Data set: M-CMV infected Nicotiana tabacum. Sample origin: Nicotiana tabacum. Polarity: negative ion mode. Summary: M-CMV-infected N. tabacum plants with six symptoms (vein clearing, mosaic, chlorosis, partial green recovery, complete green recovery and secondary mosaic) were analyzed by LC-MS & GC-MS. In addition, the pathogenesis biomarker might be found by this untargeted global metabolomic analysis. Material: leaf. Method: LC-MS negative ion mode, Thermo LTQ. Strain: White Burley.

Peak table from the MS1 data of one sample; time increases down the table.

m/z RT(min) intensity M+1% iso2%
661.0 3.03 5.0e2 - -
434.3 3.03 4.9e2 - -
189.0 3.04 3.0e3 - -
191.0 3.04 2.6e3 - -
621.1 3.04 1.3e3 - -
236.2 3.04 1.2e3 - -
375.2 3.04 9.5e2 - -
397.2 3.04 9.4e2 - -
372.3 3.04 8.4e2 - -
413.2 3.04 8.0e2 - -
258.8 3.04 7.6e2 - -
111.1 3.05 1.5e3 - -
204.5 3.05 6.4e2 - -
420.4 3.05 5.9e2 - -
403.3 3.06 2.4e3 23 -
193.0 3.06 2.1e3 - -
206.3 3.06 1.7e3 - -
220.3 3.06 8.9e2 - -
681.7 3.06 7.6e2 - -
368.3 3.06 6.6e2 - -
836.4 3.06 6.1e2 - -
320.4 3.06 5.8e2 - -
444.2 3.06 5.4e2 - -
677.5 3.06 5.2e2 - -
500.4 3.06 5.0e2 - -
316.2 3.07 1.1e3 - -
358.3 3.07 8.8e2 - -
248.1 3.07 5.3e2 - -
485.3 3.07 4.0e3 30 11
684.3 3.07 2.6e3 - -
315.1 3.07 1.6e3 - -
197.2 3.07 1.1e3 - -
670.2 3.07 1.0e3 57 -
551.3 3.08 3.3e3 23 -
667.2 3.08 9.7e2 61 -
647.2 3.08 9.2e2 - -
263.2 3.08 8.1e2 - -
465.1 3.08 7.5e2 - -
648.3 3.08 6.3e2 - -
807.4 3.08 5.0e2 - -
851.5 3.08 4.9e2 - -
448.2 3.09 2.6e3 - -
421.2 3.09 2.5e3 31 -
90.2 3.09 2.4e3 - -
342.8 3.09 2.1e3 - -
724.4 3.09 1.7e3 61 -
350.5 3.09 1.7e3 34 -
300.3 3.09 1.3e3 - -
142.2 3.09 1.2e3 - -
341.2 3.09 1.1e3 - -
708.4 3.09 1.1e3 71 -
423.3 3.09 1.0e3 - -
349.3 3.09 8.1e2 - -
431.3 3.09 6.7e2 - -
666.9 3.09 6.5e2 - -
747.2 3.09 6.5e2 - -
585.2 3.09 5.7e2 - -
407.2 3.09 5.4e2 - -
491.0 3.09 4.9e2 - -
445.2 3.10 2.5e3 24 -
314.4 3.10 1.2e3 - -
548.4 3.10 9.8e2 - -
730.2 3.10 8.2e2 54 -
740.3 3.10 7.1e2 43 -
319.5 3.10 6.0e2 - -
645.1 3.11 1.8e3 - -
415.2 3.11 6.5e2 - -
146.0 3.12 4.1e3 - -
479.3 3.12 1.5e3 - -
96.2 3.12 1.3e3 - -
494.3 3.12 5.9e2 46 -
317.2 3.12 1.6e3 - -
405.3 3.12 9.5e2 25 -
280.5 3.12 6.8e2 - -
214.2 3.13 2.3e3 - -
481.2 3.13 1.7e3 36 21
853.3 3.13 1.3e3 54 -
450.1 3.13 1.2e3 - -
86.1 3.13 9.5e2 - -
471.3 3.13 8.6e2 - -
286.3 3.13 4.9e2 - -
225.1 3.14 3.7e3 - -
207.0 3.14 3.1e3 - -
250.8 3.14 1.7e3 - -
452.9 3.14 1.6e3 - -
111.1 3.14 1.6e3 - -
423.2 3.14 1.3e3 - -
470.8 3.14 1.2e3 - -
425.3 3.14 1.1e3 46 -
775.2 3.14 9.2e2 - -
566.7 3.14 6.8e2 - -
496.3 3.14 4.8e2 - -
914.9 3.15 1.6e3 - -
630.2 3.16 1.8e3 - -
361.4 3.16 1.0e3 31 -
267.3 3.16 5.4e2 - -
335.2 3.16 5.1e2 - -
300.3 3.17 2.9e3 25 -
261.2 3.17 1.7e3 - -
632.1 3.17 1.5e3 - -
480.4 3.17 1.5e3 - -
289.3 3.17 1.3e3 - -
359.3 3.17 1.2e3 - -
371.2 3.17 1.1e3 - -
549.3 3.17 8.5e2 - -
282.1 3.17 8.4e2 - -
542.7 3.17 8.4e2 - -
555.4 3.17 6.8e2 - -
602.4 3.17 5.8e2 - -
843.5 3.17 5.0e2 - -
998.7 3.17 4.1e3 32 -
511.1 3.17 3.9e3 27 -
770.1 3.17 3.5e3 41 -
768.1 3.17 3.4e3 - -
290.0 3.17 3.1e3 21 -
280.0 3.17 2.5e3 - -
716.3 3.17 2.4e3 - -
996.7 3.17 2.3e3 - -
752.1 3.17 2.2e3 - -
684.4 3.17 2.2e3 41 -
772.0 3.17 1.5e3 - -
474.4 3.17 1.5e3 - -
773.9 3.17 1.4e3 - -
305.0 3.17 1.2e3 - -
939.4 3.17 1.2e3 56 30
307.0 3.17 1.1e3 - -
521.3 3.17 1.0e3 - -
305.9 3.17 1.0e3 - -
287.3 3.17 9.2e2 - -
559.1 3.17 8.5e2 - -
529.1 3.17 8.5e2 - -
424.3 3.17 7.8e2 - -
422.2 3.17 7.6e2 - -
428.2 3.17 7.6e2 - -
419.4 3.17 7.5e2 42 -
526.3 3.17 7.3e2 - -
340.1 3.17 5.8e2 - -
287.9 3.18 4.1e3 - -
777.0 3.18 3.4e3 - -
754.1 3.18 2.3e3 73 -
327.1 3.18 2.1e3 - -
766.0 3.18 1.5e3 39 -
775.9 3.18 1.5e3 - -
673.3 3.18 1.3e3 37 -
429.2 3.18 1.3e3 - -
837.5 3.18 9.7e2 - -
375.3 3.18 9.3e2 - -
586.4 3.18 7.5e2 - -
995.0 3.18 5.8e2 - -
542.1 3.18 5.4e2 - -
663.1 3.18 5.0e2 - -
837.3 3.19 1.1e3 - -
188.3 3.19 8.6e2 - -
527.2 3.19 8.1e2 - -
806.4 3.19 7.8e2 - -
710.5 3.19 7.7e2 - -
403.2 3.19 6.9e2 - -
556.1 3.19 6.5e2 - -
913.1 3.19 6.4e2 - -
477.4 3.19 5.7e2 - -
302.2 3.19 4.8e2 - -
228.2 3.20 1.9e3 - -
543.5 3.20 1.7e3 - -
725.4 3.20 1.7e3 40 -
473.5 3.20 5.2e2 - -
457.0 3.20 3.6e3 26 11
597.4 3.20 1.1e3 - -
313.2 3.20 8.1e2 - -
311.3 3.20 5.9e2 - -
321.4 3.20 5.9e2 - -
504.3 3.21 9.5e2 - -
450.2 3.21 5.7e2 - -
501.1 3.22 1.8e3 - -
765.0 3.22 1.5e3 - -
764.2 3.22 9.1e2 - -
251.1 3.22 8.5e2 - -
275.1 3.22 5.0e2 - -
467.3 3.23 9.5e2 - -
334.2 3.23 6.3e2 - -
160.3 3.24 1.5e3 - -
192.3 3.24 1.4e3 - -
720.3 3.24 9.7e2 53 29
595.2 3.24 7.7e2 - -
596.4 3.24 7.5e2 - -
957.2 3.24 6.0e2 - -
681.4 3.24 5.7e2 - -
983.4 3.24 5.5e2 - -
657.3 3.25 4.1e3 34 21
573.1 3.25 3.1e3 36 -
557.2 3.25 2.3e3 - -
348.7 3.25 1.2e3 - -
855.3 3.25 5.9e2 - -
580.3 3.25 5.7e2 - -
594.1 3.25 5.0e2 - -
451.3 3.25 9.0e2 - -
267.0 3.25 8.1e2 - -
523.2 3.25 6.4e2 - -
579.4 3.25 6.1e2 - -
619.5 3.25 5.1e2 - -
731.2 3.26 2.1e3 43 21
